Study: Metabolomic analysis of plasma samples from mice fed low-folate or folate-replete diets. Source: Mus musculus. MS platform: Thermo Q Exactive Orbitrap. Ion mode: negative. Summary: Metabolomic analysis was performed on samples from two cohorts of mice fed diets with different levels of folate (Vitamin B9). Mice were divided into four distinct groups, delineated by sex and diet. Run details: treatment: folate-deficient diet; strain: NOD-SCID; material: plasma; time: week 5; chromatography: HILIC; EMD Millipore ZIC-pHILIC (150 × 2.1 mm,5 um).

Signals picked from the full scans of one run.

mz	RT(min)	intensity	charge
229.039	3.32	4.9e4	-
153.067	3.32	4.3e4	-
152.987	3.32	3.6e4	-
176.039	3.34	4.5e5	1
204.982	3.34	1.7e5	-
113.036	3.34	6.5e4	-
186.078	3.34	5.6e4	-
251.114	3.36	3.9e4	-
144.067	3.38	1.5e5	-
188.057	3.38	8.0e4	-
188.003	3.38	6.4e4	-
202.048	3.40	7.1e4	-
101.025	3.42	1.2e5	-
128.997	3.42	9.1e4	-
224.033	3.42	7.6e4	-
126.056	3.42	7.2e4	-
413.140	3.42	5.7e4	-
376.017	3.44	3.0e5	1
174.057	3.44	1.8e5	-
158.062	3.44	6.7e4	-
96.960	3.44	6.4e4	-
281.140	3.44	3.6e4	-
291.092	3.46	7.5e4	-
130.067	3.46	6.4e4	-
402.161	3.46	3.7e4	-
158.119	3.48	1.1e5	-
261.089	3.48	1.0e5	1
341.198	3.50	4.5e4	-
218.998	3.50	4.3e4	-
210.089	3.52	5.9e4	-
88.049	3.52	4.4e4	-
145.051	3.54	9.1e4	-
139.077	3.54	8.5e4	-
104.072	3.54	5.2e4	-
282.985	3.54	4.4e4	-
231.136	3.54	4.0e4	-
152.047	3.54	3.9e4	-
209.130	3.54	3.8e4	-
183.067	3.56	5.0e5	1
231.078	3.56	1.1e5	-
